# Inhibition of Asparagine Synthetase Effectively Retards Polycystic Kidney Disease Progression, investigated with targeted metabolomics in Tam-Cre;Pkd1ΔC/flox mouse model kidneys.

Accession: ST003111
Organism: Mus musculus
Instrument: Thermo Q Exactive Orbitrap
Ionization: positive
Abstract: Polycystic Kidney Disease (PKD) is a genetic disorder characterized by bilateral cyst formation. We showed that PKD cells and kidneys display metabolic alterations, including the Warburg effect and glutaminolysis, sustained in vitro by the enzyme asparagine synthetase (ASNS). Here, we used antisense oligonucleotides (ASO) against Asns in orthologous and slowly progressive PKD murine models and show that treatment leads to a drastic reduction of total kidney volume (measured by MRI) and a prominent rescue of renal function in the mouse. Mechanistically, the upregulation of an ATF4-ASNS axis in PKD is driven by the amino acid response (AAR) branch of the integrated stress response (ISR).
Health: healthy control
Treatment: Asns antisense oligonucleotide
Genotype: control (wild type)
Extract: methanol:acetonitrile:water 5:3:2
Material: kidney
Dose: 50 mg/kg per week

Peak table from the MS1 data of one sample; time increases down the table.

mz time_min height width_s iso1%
216.906 1.84 8.7e4 1 -
191.079 1.84 7.8e4 1 -
218.904 1.84 7.5e4 1 -
153.091 1.84 7.2e4 9 -
267.120 1.84 6.3e4 3 -
243.099 1.84 6.3e4 2 -
385.220 1.84 7.6e5 1 18
174.022 1.84 5.7e5 2 -
213.142 1.84 4.7e5 2 -
317.189 1.84 4.4e5 1 -
234.116 1.84 4.3e5 2 -
105.034 1.84 4.1e5 1 -
371.131 1.84 3.7e5 1 -
363.238 1.84 3.5e5 2 20
293.186 1.84 2.2e5 1 -
225.110 1.84 2.0e5 1 -
878.752 1.84 1.8e5 2 -
878.651 1.84 1.8e5 2 -
878.551 1.84 1.6e5 2 54
112.519 1.84 1.6e5 13 -
449.108 1.84 1.6e5 1 -
167.107 1.84 1.4e5 4 -
169.086 1.84 1.3e5 4 -
798.865 1.84 1.2e5 2 -
560.734 1.84 1.1e5 1 -
248.131 1.84 1.1e5 1 -
297.144 1.84 1.1e5 2 -
258.110 1.84 1.0e5 2 -
478.975 1.84 9.9e4 1 -
482.299 1.84 9.1e4 1 -
187.096 1.84 8.6e4 7 -
558.736 1.84 8.4e4 1 -
331.139 1.84 8.0e4 1 -
237.170 1.84 8.0e4 1 -
149.117 1.84 7.0e4 2 -
276.163 1.84 6.7e4 1 -
239.089 1.84 6.4e4 2 -
113.528 1.84 6.3e4 8 -
199.096 1.84 6.2e4 5 -
162.055 1.84 5.8e4 2 -
141.959 1.84 1.3e6 6 -
374.254 1.84 1.2e6 1 20
218.211 1.84 6.7e5 1 -
113.096 1.84 4.5e5 2 -
448.211 1.84 3.8e5 1 -
171.099 1.84 3.3e5 2 -
274.201 1.84 3.1e5 1 -
555.755 1.84 3.0e5 1 -
553.757 1.84 2.2e5 1 -
878.851 1.84 1.9e5 2 -
257.168 1.84 1.8e5 2 -
557.754 1.84 1.7e5 1 -
312.004 1.84 1.5e5 1 -
169.122 1.84 1.5e5 5 -
878.952 1.84 1.4e5 3 -
123.117 1.84 1.4e5 3 -
514.728 1.84 1.4e5 1 -
222.112 1.84 1.3e5 2 -
493.650 1.84 1.2e5 1 -
180.990 1.84 1.2e5 10 -
512.730 1.84 1.2e5 1 -
259.152 1.84 1.0e5 2 -
365.193 1.84 9.5e4 1 -
224.128 1.84 8.7e4 5 -
185.081 1.84 8.4e4 4 -
112.518 1.84 7.0e4 5 -
318.227 1.84 6.5e4 2 -
559.751 1.84 6.3e4 1 -
282.131 1.84 5.8e4 1 -
567.361 1.84 5.5e4 1 -
285.131 1.85 2.9e5 1 -
362.254 1.85 2.8e5 1 -
172.097 1.85 2.3e5 1 -
799.047 1.85 1.5e5 3 -
215.097 1.85 1.4e5 1 -
290.160 1.85 1.2e5 2 -
234.206 1.85 1.1e5 1 -
436.160 1.85 1.1e5 1 -
247.111 1.85 1.0e5 2 -
778.555 1.85 8.7e4 2 -
398.254 1.85 8.2e4 1 -
295.115 1.85 8.1e4 2 -
155.993 1.85 7.3e4 4 -
209.078 1.85 5.4e4 2 -
194.081 1.85 1.0e6 1 -
296.129 1.85 5.3e5 1 23
245.138 1.85 3.1e5 2 -
270.042 1.85 1.9e5 1 -
287.233 1.85 1.6e5 1 -
290.178 1.85 1.6e5 2 -
227.128 1.85 1.4e5 2 -
345.227 1.85 1.4e5 2 -
330.227 1.85 1.3e5 1 -
244.096 1.85 1.1e5 1 -
242.139 1.85 1.1e5 2 -
255.120 1.85 8.3e4 1 -
762.129 1.85 7.1e4 4 -
761.842 1.85 6.0e4 3 -
157.086 1.85 5.9e4 20 -
233.092 1.86 2.6e5 1 -
